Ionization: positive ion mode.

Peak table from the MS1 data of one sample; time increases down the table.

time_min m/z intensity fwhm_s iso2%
17.57 506.471 7.4e1 5 -
17.57 519.474 5.3e1 4 -
17.59 659.615 8.6e1 4 -
17.59 679.661 7.7e1 5 -
17.59 732.719 6.6e1 7 -
17.59 535.504 6.1e1 5 -
17.60 547.489 6.4e1 5 -
17.61 518.463 5.7e1 3 -
17.61 537.918 8.0e1 9 -
17.62 617.573 1.0e2 6 -
17.62 591.556 9.0e1 4 -
17.64 1210.681 3.6e1 6 -
17.65 469.937 8.0e1 7 -
17.65 605.902 7.0e1 6 -
17.65 529.433 2.6e1 5 -
17.66 593.565 9.2e1 3 -
17.66 421.324 3.4e1 5 -
17.66 431.919 4.5e1 4 -
17.66 519.482 4.1e1 5 -
17.67 809.864 9.4e1 5 -
17.67 643.585 7.2e1 5 -
17.67 504.450 3.9e1 3 -
17.68 1450.699 9.2e1 7 -
17.68 1008.811 6.1e1 4 -
17.68 635.882 5.3e1 3 -
17.68 1142.732 4.4e1 5 -
17.68 695.691 3.9e1 6 -
17.69 640.650 8.4e1 6 -
17.70 579.577 9.2e1 4 -
17.70 574.528 9.1e1 5 -
17.70 1149.729 3.9e1 4 -
17.71 688.649 9.1e1 3 -
17.71 877.855 8.7e1 9 -
17.71 670.625 7.9e1 3 -
17.71 1451.719 3.5e1 3 -
17.72 656.608 8.4e1 5 -
17.73 692.676 8.0e1 4 -
17.73 563.529 7.9e1 5 -
17.73 1013.826 7.0e1 5 -
17.73 643.603 7.0e1 4 -
17.74 659.625 8.4e1 5 -
17.74 703.921 4.5e1 4 -
17.74 683.632 4.4e1 3 -
17.75 666.558 4.7e1 6 -
17.75 505.445 3.0e1 5 -
17.76 691.673 7.3e1 4 -
17.77 522.508 1.0e2 4 -
17.77 614.565 1.0e2 7 -
17.77 549.516 8.5e1 2 -
17.77 1081.778 6.5e1 6 -
17.78 480.456 3.9e1 5 -
17.80 720.708 8.3e1 5 -
17.80 708.683 7.2e1 5 -
17.82 115.971 4.9e1 4 -
17.83 103.507 4.8e1 3 -
17.83 137.976 3.5e1 3 -
17.84 169.981 7.8e1 6 -
17.84 263.871 6.3e1 6 -
17.85 195.997 3.8e1 3 -
17.87 159.969 9.7e1 6 -
17.87 100.510 3.6e1 3 -
17.88 109.022 4.6e1 4 -
17.88 110.523 9.4e1 8 -
17.88 425.776 2.3e1 5 -
17.89 112.952 1.2e1 5 -
17.90 148.938 2.6e1 3 -
17.91 111.522 2.8e1 7 -
17.92 171.998 9.3e1 13 -
17.92 114.977 3.6e1 5 -
17.93 414.757 3.6e1 3 -
17.93 699.612 3.0e1 5 -
17.94 173.952 5.4e1 7 -
17.95 236.948 9.9e1 4 -
17.95 183.989 3.7e1 5 -
17.96 485.768 3.1e1 4 -
17.97 484.809 8.1e1 6 -
17.97 146.974 3.0e1 7 -
17.97 131.928 1.7e1 10 -
17.98 585.726 1.8e1 6 -
17.99 419.309 2.1e1 3 -
17.99 112.963 1.9e1 7 -
18.00 165.452 8.0e1 14 -
18.00 261.903 5.2e1 6 -
18.00 398.816 1.6e1 6 -
18.01 139.026 1.8e1 5 -
18.02 110.521 6.1e1 8 -
18.02 339.835 2.8e1 5 -
18.02 152.992 2.0e1 3 -
18.02 127.458 1.6e1 4 -
18.02 554.706 1.2e1 6 -
18.03 112.958 2.3e1 6 -
18.04 538.704 2.1e1 4 -
18.04 112.519 1.3e1 3 -
18.04 386.832 7.0e1 4 -
18.05 258.892 7.6e1 5 -
18.05 111.978 5.5e1 5 -
18.06 115.968 2.6e1 6 -
18.07 186.463 2.7e1 6 -
18.09 223.913 4.5e1 3 -
18.09 300.879 1.8e1 6 -
18.09 311.874 1.3e1 3 -
18.09 148.468 1.2e1 5 -
18.10 159.969 6.4e1 7 -
18.10 332.877 2.2e1 3 -
18.10 151.963 2.0e1 4 -
18.10 125.961 9.6e0 9 -
18.11 153.950 1.7e1 6 -
18.11 145.977 1.3e1 6 -
18.11 540.729 1.1e1 3 -
18.11 355.873 1.0e1 5 -
18.13 372.824 9.1e0 4 -
18.14 112.022 3.6e1 4 -
18.14 156.975 3.5e1 4 -
18.15 113.013 6.2e0 4 -
18.15 605.673 6.1e0 4 -
18.16 211.930 9.9e0 5 -
18.17 100.508 1.3e1 5 -
18.18 128.959 4.8e1 6 -
18.19 367.811 7.6e0 5 -
18.20 117.946 1.8e1 5 -
18.21 303.892 2.7e1 7 -
18.21 337.830 1.3e1 5 -
18.21 129.052 1.2e1 6 -
18.23 112.017 2.6e1 7 -
18.23 102.017 9.2e0 7 -
18.24 115.986 8.1e0 4 -
18.25 140.959 1.2e1 6 -
18.26 159.972 5.3e1 5 -
18.26 155.003 3.5e1 4 -
18.26 158.000 1.6e1 5 -
18.26 455.775 1.8e1 5 -
18.27 414.769 2.4e1 3 -
18.27 184.997 2.4e1 5 -
18.28 111.025 5.9e1 5 -
18.28 128.953 4.6e1 5 -
18.29 187.958 1.2e1 5 -
18.29 135.950 1.0e1 2 -
18.29 412.744 9.9e0 5 -
18.32 258.888 5.3e1 4 -
18.32 111.965 1.4e1 4 -
18.32 100.506 1.1e1 4 -
18.32 294.830 6.1e0 6 -
18.32 312.840 5.1e0 3 -
18.32 501.733 4.1e0 3 -
18.34 140.964 1.5e1 8 -
18.34 147.073 4.1e0 4 -
18.35 130.015 9.1e0 7 -
18.36 467.778 4.1e0 7 -
18.37 118.951 1.6e1 5 -
18.37 380.901 4.8e0 3 -
18.38 149.955 2.6e1 9 -
18.38 165.452 2.5e1 4 -
18.38 211.930 8.0e0 10 -
18.38 143.080 4.1e0 5 -
18.40 155.996 6.8e0 4 -
18.41 414.748 2.3e1 5 -
18.41 131.974 1.0e1 4 -
18.41 405.793 3.0e0 4 -
18.42 137.973 5.1e0 5 -
18.43 115.958 6.5e0 3 -
18.43 142.966 6.0e1 3 -
18.44 187.971 1.1e1 3 -
18.44 107.956 8.0e0 3 -
18.47 163.941 1.4e1 4 -
18.47 241.885 1.2e1 3 -
18.47 112.015 6.1e0 4 -
18.48 118.945 3.4e1 4 -
18.48 154.960 1.5e1 5 -
18.48 130.970 9.8e1 9 -
18.48 142.964 5.7e1 4 -
18.48 260.890 5.1e0 5 -
18.51 258.892 3.9e1 4 -
18.51 410.748 4.1e0 2 -
18.53 143.965 5.3e1 9 -
18.53 130.006 1.3e1 5 -
18.53 126.982 9.9e0 2 -
18.54 408.789 1.0e1 5 -
18.54 131.938 9.1e0 7 -
18.54 146.938 2.4e1 11 -
18.54 183.980 1.3e1 3 -
18.54 102.012 9.1e0 9 -
18.58 135.952 2.8e1 7 -
18.58 114.973 1.6e1 7 -
18.60 154.976 2.3e1 7 -
18.60 195.913 8.1e0 4 -
18.62 142.969 4.6e1 3 -
18.62 147.058 7.9e0 4 -
18.62 165.452 6.1e0 5 -
18.62 116.949 4.1e0 5 -
18.63 129.030 7.1e0 5 -
18.64 184.986 2.5e1 6 -
18.65 160.961 4.1e0 5 -
18.65 186.963 5.2e1 4 -
18.65 144.945 7.1e0 4 -
18.67 183.965 6.1e0 4 -
18.68 170.911 6.1e0 5 -
18.68 107.069 4.5e0 4 -
18.71 117.930 1.6e1 8 -
18.72 145.941 3.8e1 5 -
18.72 135.951 3.5e1 6 -
18.72 146.941 3.0e1 6 -
18.72 380.826 3.8e0 3 -
18.72 111.964 3.0e0 4 -
18.74 193.926 4.6e1 5 -
18.74 158.022 9.0e0 6 -
18.74 105.953 5.1e0 5 -
18.75 148.977 5.1e0 7 -
18.75 133.958 3.0e0 4 -
18.76 100.933 1.1e1 4 -
18.76 235.876 8.1e0 4 -
18.76 263.867 1.6e1 4 -
18.76 288.885 4.1e0 4 -
18.77 139.968 4.9e1 9 -
18.77 379.860 4.1e0 5 -
18.78 143.962 5.4e1 5 -
18.79 100.929 1.0e1 7 -
18.80 128.953 2.3e1 3 -
18.80 111.025 1.5e1 4 -
18.80 149.945 1.2e1 6 -
18.81 117.936 3.2e1 3 -
18.81 191.942 6.7e0 4 -
18.81 182.983 4.1e1 5 -
18.81 263.852 1.0e1 4 -
18.81 201.006 6.1e0 4 -
18.83 130.025 8.5e0 5 -
18.83 102.022 6.1e0 8 -
18.84 129.039 7.1e0 4 -
18.85 117.938 2.2e1 4 -
18.85 158.008 1.0e1 3 -
18.85 107.070 3.6e0 4 -
18.85 578.620 2.0e0 5 -
18.86 107.955 2.0e1 5 -
18.86 332.853 5.1e0 4 -
18.87 195.911 7.1e0 5 -
18.87 236.936 1.5e1 6 -
18.89 135.951 4.0e1 8 -
18.89 130.005 8.1e0 3 -
18.90 434.770 2.0e0 3 -
18.91 142.964 2.9e1 5 -
18.92 242.884 6.1e0 3 -
18.92 171.153 4.3e0 5 -
18.92 285.882 2.0e0 4 -
18.93 444.797 5.1e0 4 -
18.94 118.946 7.5e1 15 -
18.95 136.954 9.2e0 2 -
18.96 193.926 3.0e1 4 -
18.97 143.962 4.4e1 8 -
18.99 184.991 2.0e1 4 -
18.99 111.032 1.8e1 5 -
18.99 136.962 6.4e0 2 -
18.99 130.009 5.1e0 5 -
19.00 130.972 6.2e1 7 -
19.00 179.062 6.1e0 5 -
19.00 106.999 5.1e0 4 -
19.01 297.078 9.1e0 4 -
19.01 151.956 7.1e0 5 -
19.02 379.867 2.0e0 6 -
19.03 146.941 3.0e1 5 -
19.03 101.040 8.4e0 4 -
19.04 135.948 4.5e1 9 -
19.04 102.025 7.1e0 5 -
19.06 143.959 3.7e1 4 -
19.06 111.028 1.5e1 5 -
19.06 105.951 5.1e0 4 -
19.07 149.965 1.0e1 2 -
19.08 130.974 4.8e1 3 -
19.08 145.943 4.4e1 5 -
19.08 107.068 6.1e0 7 -
19.08 125.983 5.1e0 5 -
19.11 114.979 7.2e0 4 -
19.11 101.965 4.1e0 3 -
19.12 182.978 2.4e1 4 -
19.12 139.959 1.7e1 9 -
19.12 238.925 5.1e0 5 -
19.13 103.960 3.0e0 5 -
19.14 101.050 1.0e1 9 -
19.14 133.963 3.0e0 4 -
19.14 154.967 1.8e1 3 -
19.14 129.044 7.1e0 5 -
19.14 253.838 3.0e0 4 -
19.15 107.949 1.7e1 3 -
19.16 105.966 4.1e0 5 -
19.17 163.936 3.0e1 4 -
19.17 114.975 1.6e1 8 -
19.18 118.946 5.8e1 12 -
19.18 186.964 5.0e1 3 -
19.19 155.077 3.0e0 4 -
19.19 145.947 3.9e1 5 -
19.19 583.671 2.0e0 5 -
19.20 139.983 9.7e0 4 -
19.20 147.047 8.1e0 4 -
19.21 165.081 7.1e0 3 -
19.23 238.946 7.1e0 4 -
19.24 149.951 4.1e0 4 -
19.25 117.938 3.2e1 20 -
19.25 387.782 3.0e0 6 -
19.25 154.920 2.0e0 5 -
19.25 159.965 1.4e1 5 -
19.25 119.051 6.1e0 8 -
19.25 151.944 4.1e0 4 -
19.26 143.966 4.6e1 6 -
19.27 184.979 1.8e1 5 -
19.27 406.801 4.1e0 6 -
19.28 124.971 3.0e0 2 -
19.29 113.965 3.0e1 11 -
19.30 129.037 1.0e1 6 -
19.30 135.006 3.0e0 6 -
19.31 176.955 3.0e0 6 -
19.32 128.955 2.2e1 13 -
19.32 275.873 5.1e0 4 -
19.33 176.990 4.2e0 5 -
19.34 117.941 2.8e1 6 -
19.34 102.014 3.0e0 4 -
19.35 186.957 4.9e1 4 -
19.35 102.093 7.1e0 3 -
19.36 315.860 2.0e0 4 -
19.38 130.973 5.1e1 8 -
19.39 143.956 3.0e1 5 -
19.39 210.918 9.1e0 4 -
19.39 102.101 4.1e0 4 -
19.40 183.991 8.1e0 3 -
19.40 234.940 7.2e0 4 -
19.40 164.939 5.1e0 5 -
19.40 119.951 3.2e0 4 -
19.40 124.959 3.0e0 3 -
19.42 106.995 9.1e0 3 -
19.42 246.867 4.1e0 4 -
19.43 135.951 4.8e1 7 -
19.46 182.987 2.4e1 3 -
19.47 142.975 1.8e1 5 -
